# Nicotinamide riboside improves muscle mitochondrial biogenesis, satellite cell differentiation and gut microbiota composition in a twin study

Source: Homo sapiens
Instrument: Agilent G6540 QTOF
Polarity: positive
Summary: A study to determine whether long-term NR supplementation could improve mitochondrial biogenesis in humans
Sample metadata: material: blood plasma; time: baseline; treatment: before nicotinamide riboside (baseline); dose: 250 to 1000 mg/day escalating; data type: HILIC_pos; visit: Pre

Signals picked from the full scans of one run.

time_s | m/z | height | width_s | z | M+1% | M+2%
466 | 195.185 | 5.9e2 | 4 | - | - | -
466 | 168.122 | 6.2e2 | 10 | - | - | -
467 | 538.541 | 4.0e2 | 17 | - | - | -
467 | 162.113 | 3.7e2 | 4 | - | - | -
467 | 322.285 | 4.0e2 | 7 | - | - | -
468 | 380.339 | 6.7e2 | 4 | - | - | -
468 | 369.384 | 4.6e2 | 13 | - | - | -
469 | 104.071 | 1.5e3 | 13 | - | - | -
469 | 584.474 | 5.8e2 | 4 | - | - | -
469 | 145.076 | 4.9e2 | 45 | - | - | -
469 | 273.254 | 3.8e2 | 4 | - | - | -
469 | 227.174 | 7.7e2 | 30 | - | - | -
469 | 157.134 | 4.5e2 | 8 | - | - | -
469 | 340.351 | 4.4e2 | 7 | - | - | -
470 | 203.062 | 5.4e2 | 10 | - | - | -
470 | 413.264 | 4.2e2 | 11 | - | - | -
470 | 437.344 | 6.1e2 | 24 | - | - | -
470 | 172.956 | 4.8e2 | 7 | - | - | -
471 | 222.113 | 8.3e2 | 18 | - | - | -
471 | 226.181 | 5.1e2 | 11 | - | - | -
472 | 195.185 | 5.6e2 | 7 | - | - | -
472 | 377.324 | 4.7e2 | 21 | - | - | -
472 | 358.368 | 4.5e2 | 17 | - | - | -
472 | 346.008 | 4.0e2 | 10 | - | - | -
473 | 279.159 | 5.5e2 | 24 | - | - | -
473 | 137.071 | 4.8e2 | 8 | - | - | -
473 | 497.424 | 4.5e2 | 9 | - | - | -
473 | 184.986 | 4.4e2 | 14 | - | - | -
473 | 428.383 | 4.1e2 | 16 | - | - | -
473 | 110.008 | 4.0e2 | 3 | - | - | -
473 | 468.386 | 7.3e2 | 6 | - | - | -
474 | 149.023 | 9.4e2 | 10 | - | - | -
474 | 123.085 | 8.0e2 | 6 | - | - | -
474 | 124.039 | 4.3e2 | 6 | - | - | -
475 | 263.013 | 5.3e2 | 3 | - | - | -
475 | 316.321 | 5.0e2 | 32 | - | - | -
476 | 234.946 | 9.4e2 | 4 | - | - | -
476 | 237.233 | 6.4e2 | 4 | - | - | -
477 | 263.088 | 1.9e3 | 4 | - | - | -
477 | 105.954 | 1.2e3 | 11 | - | - | -
477 | 387.838 | 8.1e2 | 3 | - | - | -
477 | 308.914 | 7.7e2 | 7 | - | - | -
477 | 262.888 | 6.0e2 | 6 | - | - | -
477 | 483.409 | 5.1e2 | 13 | - | - | -
477 | 198.160 | 5.0e2 | 7 | - | - | -
477 | 382.883 | 1.2e3 | 4 | - | - | -
477 | 366.909 | 9.6e2 | 2 | - | - | -
477 | 276.195 | 9.3e2 | 7 | - | - | -
477 | 381.876 | 8.1e2 | 2 | - | - | -
477 | 350.931 | 7.9e2 | 4 | - | - | -
477 | 229.199 | 6.9e2 | 2 | - | - | -
477 | 235.093 | 6.4e2 | 3 | - | - | -
477 | 675.679 | 6.1e2 | 9 | 1 | 70 | -
477 | 502.832 | 5.7e2 | 3 | - | - | -
477 | 90.935 | 5.5e2 | 5 | - | - | -
477 | 385.351 | 3.7e2 | 12 | - | - | -
478 | 276.963 | 6.2e2 | 4 | - | - | -
478 | 136.050 | 4.3e2 | 12 | - | - | -
478 | 311.312 | 4.2e2 | 4 | - | - | -
478 | 340.352 | 4.2e2 | 18 | - | - | -
478 | 239.081 | 3.7e2 | 7 | - | - | -
478 | 512.415 | 8.8e2 | 23 | - | - | -
478 | 234.949 | 5.8e2 | 7 | - | - | -
478 | 486.859 | 5.2e2 | 3 | - | - | -
479 | 226.160 | 7.9e2 | 16 | - | - | -
479 | 145.985 | 5.9e2 | 6 | - | - | -
479 | 336.320 | 5.7e2 | 19 | - | - | -
479 | 123.056 | 5.0e2 | 19 | - | - | -
480 | 139.049 | 4.8e2 | 7 | - | - | -
480 | 146.081 | 4.4e2 | 5 | - | - | -
480 | 384.401 | 5.8e2 | 18 | - | - | -
480 | 165.112 | 5.0e2 | 4 | - | - | -
480 | 266.223 | 3.9e2 | 14 | - | - | -
480 | 181.133 | 3.8e2 | 13 | - | - | -
481 | 142.939 | 1.2e3 | 7 | - | - | -
481 | 202.997 | 6.4e2 | 7 | - | - | -
481 | 172.956 | 3.9e2 | 4 | - | - | -
481 | 347.016 | 5.1e2 | 7 | - | - | -
481 | 223.991 | 4.1e2 | 3 | - | - | -
482 | 225.132 | 7.2e2 | 26 | - | - | -
482 | 395.356 | 5.4e2 | 10 | - | - | -
482 | 425.366 | 4.0e2 | 4 | - | - | -
483 | 437.347 | 7.4e2 | 14 | - | - | -
483 | 428.336 | 5.8e2 | 9 | - | - | -
483 | 195.150 | 4.6e2 | 5 | - | - | -
483 | 346.009 | 4.4e2 | 7 | - | - | -
483 | 312.361 | 4.4e2 | 15 | - | - | -
483 | 111.055 | 4.0e2 | 13 | - | - | -
483 | 244.191 | 1.0e3 | 28 | - | - | -
483 | 570.457 | 8.9e2 | 23 | - | - | -
483 | 358.369 | 4.3e2 | 13 | - | - | -
484 | 322.285 | 4.4e2 | 21 | - | - | -
485 | 394.165 | 9.3e2 | 25 | - | - | -
485 | 199.139 | 7.4e2 | 9 | - | - | -
485 | 384.406 | 4.5e2 | 5 | - | - | -
486 | 208.133 | 6.1e2 | 34 | - | - | -
486 | 565.566 | 4.5e2 | 24 | - | - | -
486 | 237.231 | 4.5e2 | 8 | - | - | -
486 | 212.143 | 5.6e2 | 13 | - | - | -
486 | 166.122 | 4.1e2 | 13 | - | - | -
